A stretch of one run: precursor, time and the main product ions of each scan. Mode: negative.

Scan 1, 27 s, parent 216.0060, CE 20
m/z	103.0164	104.0251	104.0328	118.0029	131.0134	132.0203	133.0232	159.0074	187.0657	188.0111	189.0104	190.0117
rel_int	7	9	3	7	6	100	4	8	4	64	15	6

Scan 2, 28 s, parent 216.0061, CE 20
m/z	103.0100	104.0246	115.0159	132.0203	132.0849	159.0524	160.0037	164.0295	166.8702	187.0011	187.0356	188.0112	189.0109	216.0092
rel_int	21	89	36	100	3	6	5	4	3	52	3	64	5	60

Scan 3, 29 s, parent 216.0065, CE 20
m/z	104.0250	115.0215	116.0293	132.0199	133.0231	137.9418	164.8730	166.8676	166.8765	188.0077	188.0196	201.8422
rel_int	19	8	3	100	8	3	3	15	6	20	9	6

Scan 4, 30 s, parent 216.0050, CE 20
m/z	104.0219	105.0304	115.0182	132.0207	133.0282	134.0257	159.0026	160.0131	164.8690	166.8627	166.8783	171.8839	187.9832	188.0097	188.1457	190.0125	194.9913	216.0040
rel_int	7	4	15	100	6	4	10	14	15	6	4	6	24	84	6	5	5	9

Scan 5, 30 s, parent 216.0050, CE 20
m/z	104.0253	115.0149	132.0194	133.0245	145.0354	160.0146	166.8536	178.9108	178.9594	188.0126	189.0175	196.9133	216.0019
rel_int	9	4	100	6	3	16	15	3	6	47	3	4	17

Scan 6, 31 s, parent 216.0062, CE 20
m/z	104.0278	105.0318	115.0225	132.0203	160.0103	166.8686	188.0091	189.0120	201.8249	212.2722	216.0079
rel_int	12	3	3	100	6	8	53	7	4	7	19

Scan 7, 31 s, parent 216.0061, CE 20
m/z	104.0253	115.0200	131.0160	132.0218	133.0241	133.0924	159.0098	187.0020	187.9915	188.0160	189.0133	216.0096
rel_int	19	14	5	100	9	18	5	4	3	49	5	15

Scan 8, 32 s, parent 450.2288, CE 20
m/z	120.9566	133.0646	135.0468	147.0406	149.0598	159.0490	191.0636	191.0894	192.0605	214.9262	216.9602	218.9185	230.9995	234.1728	236.0856	238.0592	258.1146	260.2152	280.0607	288.1746	320.0181	322.9597	328.0120	338.1686	362.1687	375.0426	395.2090
rel_int	7	5	100	5	7	6	5	18	7	11	5	6	59	4	5	6	6	11	22	5	6	11	13	19	6	6	6

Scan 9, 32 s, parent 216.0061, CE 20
m/z	103.0199	104.0252	105.9980	115.0199	118.0047	132.0213	133.0243	134.0185	134.0303	159.0130	160.0107	166.8633	178.9020	183.8678	187.0022	188.0118	216.0057
rel_int	8	34	8	22	6	100	10	5	3	4	8	5	7	5	6	57	23

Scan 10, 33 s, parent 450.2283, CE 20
m/z	107.0516	115.0514	134.8572	135.0415	135.0532	161.0590	175.0206	191.0678	196.0521	205.0465	215.9681	246.1062	247.1055	248.0325	317.0805	322.1550	347.8840	379.1792	380.1916	386.0077	392.7699	394.1996
rel_int	16	15	17	16	100	26	32	18	28	23	13	36	14	14	27	17	16	21	26	24	26	14

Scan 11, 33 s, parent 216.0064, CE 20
m/z	104.0161	104.0271	115.0191	117.9239	131.0173	132.0217	133.0218	160.0165	166.8677	178.9103	187.0004	188.0085	188.0565	189.0197	201.8339	216.0063
rel_int	19	18	7	5	8	100	9	9	3	10	4	51	6	5	5	35

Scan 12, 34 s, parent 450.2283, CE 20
m/z	132.0521	132.0606	133.0339	134.0352	135.0458	137.0637	148.0453	159.0411	161.0158	184.8853	189.0553	199.0694	200.0748	215.0723	247.1171	277.0010	281.1092	288.1931	289.1211	316.6902	334.8531	438.0046
rel_int	10	17	13	16	100	54	9	54	26	36	31	25	9	16	33	10	33	16	8	8	16	14

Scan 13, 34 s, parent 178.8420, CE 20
m/z	106.8949	118.9337
rel_int	100	83

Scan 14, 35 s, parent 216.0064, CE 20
m/z	104.0286	105.0348	115.0197	115.0273	121.0290	131.0141	132.0222	133.0241	158.9440	159.0060	160.0180	166.8678	188.0115	188.0255	189.0109	189.0284	198.9197	213.0461	216.0072
rel_int	33	19	9	7	9	9	100	7	7	14	41	50	47	15	10	9	10	22	33

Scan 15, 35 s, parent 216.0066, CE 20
m/z	104.0229	115.0184	126.9568	127.8611	132.0187	132.0289	133.0218	135.0019	142.9115	147.8876	148.0265	160.0139	164.8758	166.8772	172.0085	185.2121	188.0079	198.9186	199.8405	201.8256
rel_int	62	30	7	7	100	96	13	7	21	5	47	11	12	10	6	13	70	18	7	30

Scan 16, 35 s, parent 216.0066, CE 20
m/z	103.9124	103.9388	103.9639	104.0278	115.0170	115.9878	132.0196	136.0882	147.8884	166.8647	178.9083	180.9067	187.0080	188.0079	189.0132	196.9122	201.8342
rel_int	100	5	4	11	4	7	76	9	8	43	10	6	12	31	4	35	9

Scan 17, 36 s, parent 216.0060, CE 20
m/z	105.0295	132.0228	132.0339	159.0055	166.8672	179.9039	188.0124	200.9150	201.8351
rel_int	19	78	17	12	100	16	85	10	22

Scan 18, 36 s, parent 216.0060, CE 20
m/z	104.0288	115.0124	119.9252	132.0223	134.0305	156.8917	164.8649	166.8676	178.8961	180.8982	188.0176
rel_int	11	14	17	78	11	12	31	67	20	100	31

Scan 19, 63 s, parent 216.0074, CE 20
m/z	104.0254	132.0198	144.0201	147.8888	160.0102	164.8729	166.8628	166.8750	188.0119	189.0105	199.8796	201.8281	201.8427
rel_int	23	100	7	36	17	22	13	22	65	12	9	17	21

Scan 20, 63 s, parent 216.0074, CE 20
m/z	100.9327	104.0288	115.0170	131.0136	132.0192	132.0845	159.0071	166.8701	179.9047	188.0055	188.0170	201.8263
rel_int	7	37	8	8	100	47	28	33	14	12	25	48

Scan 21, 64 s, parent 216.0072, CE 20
m/z	104.0296	115.0163	116.0264	132.0201	133.0229	147.8969	166.8608	183.8734	188.0006	188.0262	190.0230	201.8413	216.0078
rel_int	95	9	9	100	19	8	11	16	8	12	8	10	9

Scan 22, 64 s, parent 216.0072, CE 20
m/z	104.0133	104.0263	132.0253	133.0244	160.0081	161.0260	188.0124	189.0246	200.1021	216.0047
rel_int	8	26	100	5	5	22	38	8	8	6

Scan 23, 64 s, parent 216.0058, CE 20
m/z	104.0284	115.0183	116.0342	132.0211	133.0218	138.9450	141.8740	145.0181	166.8683	183.8622	187.0060	187.9944	188.0137	201.8371
rel_int	25	7	5	100	7	11	7	6	23	9	15	17	52	5

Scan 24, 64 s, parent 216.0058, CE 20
m/z	104.0187	104.0290	115.0087	115.0177	131.0137	132.0220	132.0298	132.1102	133.0150	133.0269	159.0128	160.0083	162.0197	166.8587	166.8824	178.9109	183.8640	186.9960	188.0079	189.0159	216.0088
rel_int	7	30	13	5	4	100	26	19	4	27	8	12	3	12	5	5	7	8	21	5	25

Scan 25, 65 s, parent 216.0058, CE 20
m/z	104.0225	115.0198	116.0197	117.0860	129.0486	132.0194	133.0308	144.0183	148.0168	160.0109	166.8710	188.0089	198.9053	201.8337
rel_int	38	6	6	4	6	100	9	8	8	17	3	49	4	3

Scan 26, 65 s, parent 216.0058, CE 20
m/z	104.0234	104.0296	115.0147	132.0155	132.0267	133.0221	160.0207	161.0163	166.8686	187.0098	188.0193	216.0027
rel_int	34	18	14	27	100	8	16	25	36	10	91	50

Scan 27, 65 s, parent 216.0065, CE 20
m/z	104.0234	104.0333	115.0212	119.0135	132.0219	145.0199	147.8898	147.8997	153.1125	160.0106	166.8661	186.9960	187.0792	188.0117	189.0029	201.8347
rel_int	11	4	4	5	100	12	6	7	4	15	4	7	3	75	38	5

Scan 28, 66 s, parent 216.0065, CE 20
m/z	104.0285	115.0258	116.0217	116.0302	130.9196	132.0240	133.0216	133.9997	159.0042	160.0163	164.8701	166.8647	188.0084	189.0172	201.8434	216.0086
rel_int	16	5	3	4	4	100	8	4	9	51	3	26	60	5	10	3

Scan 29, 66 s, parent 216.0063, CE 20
m/z	104.0282	116.0194	132.0241	133.0239	147.8878	160.0179	166.8683	180.9026	187.0047	188.0101	188.1411	201.8374	216.0081
rel_int	22	3	95	6	4	11	8	5	11	100	25	8	3

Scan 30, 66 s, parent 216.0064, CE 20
m/z	99.9259	104.0105	105.0265	115.0184	118.0034	132.0220	133.0203	137.0131	159.0016	160.0221	166.8659	188.0139	216.0068
rel_int	9	4	5	13	4	99	5	4	9	6	13	100	23

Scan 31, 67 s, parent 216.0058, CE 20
m/z	104.0260	104.0347	105.0259	117.0212	118.0134	131.0094	132.0208	166.8671	188.0068	199.8197	216.0039
rel_int	15	25	6	23	6	59	100	34	52	11	26

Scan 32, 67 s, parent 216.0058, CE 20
m/z	104.0236	131.0113	132.0205	132.0877	138.9846	154.0253	165.8782	166.8675	188.0157	189.0098	201.8272
rel_int	4	6	100	17	5	4	4	16	37	8	28

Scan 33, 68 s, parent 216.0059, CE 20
m/z	104.0264	105.0246	105.0368	115.0217	119.0100	132.0193	132.0309	133.0386	133.0790	143.9098	159.0038	160.0013	166.8517	187.0006	188.0054	189.0240	201.8250	216.0031
rel_int	6	9	7	6	8	100	38	12	13	14	18	9	16	49	78	20	11	19

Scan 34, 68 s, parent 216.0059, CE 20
m/z	104.0291	115.0112	115.0217	116.0229	132.0199	133.0174	133.0269	151.1799	159.9775	160.0224	166.8639	187.0007	188.0150	189.0081	192.0256	198.9012	216.0020
rel_int	7	10	24	9	100	6	14	7	4	8	37	5	79	5	7	4	31

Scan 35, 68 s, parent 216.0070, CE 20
m/z	103.0189	104.0243	115.0226	131.0139	132.0007	132.0230	132.1082	133.0214	159.0058	160.0156	166.8686	188.0112	189.0141
rel_int	5	21	4	5	12	100	3	56	47	10	8	39	4

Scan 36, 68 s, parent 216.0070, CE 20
m/z	104.0253	116.0183	118.0122	132.0234	160.0153	164.8754	166.8646	166.9164	187.9978	188.0154	216.0098
rel_int	8	6	5	100	4	6	16	4	10	36	14

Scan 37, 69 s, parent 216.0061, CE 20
m/z	104.0228	104.0301	112.1210	115.0157	115.0277	131.9843	132.0168	132.0258	133.0205	159.0212	160.0164	166.8684	187.0097	188.0033	188.0137	189.0106
rel_int	11	14	5	7	5	13	100	85	14	7	6	47	7	40	26	8

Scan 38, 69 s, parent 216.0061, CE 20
m/z	104.0274	116.0187	132.0219	160.0144	166.8686	188.0089
rel_int	12	13	100	5	9	57

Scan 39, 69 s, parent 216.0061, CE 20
m/z	104.0300	105.0319	115.0224	132.0207	166.8659	185.0466	187.0115	187.9837	188.0090	190.0190	216.0076
rel_int	15	10	20	100	18	3	5	4	48	4	33

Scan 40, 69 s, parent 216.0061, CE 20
m/z	104.0259	105.0338	116.0268	118.0322	131.0148	132.0193	133.0224	159.0179	160.0144	166.8628	183.8721	186.9942	188.0087	201.8270
rel_int	17	5	7	4	8	100	48	11	14	24	4	5	40	10

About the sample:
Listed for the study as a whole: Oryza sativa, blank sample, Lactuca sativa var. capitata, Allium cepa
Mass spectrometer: Waters Xevo G2 Q-Tof
This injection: organism: Glehnia littoralis; tissue: flower bud, flower
Data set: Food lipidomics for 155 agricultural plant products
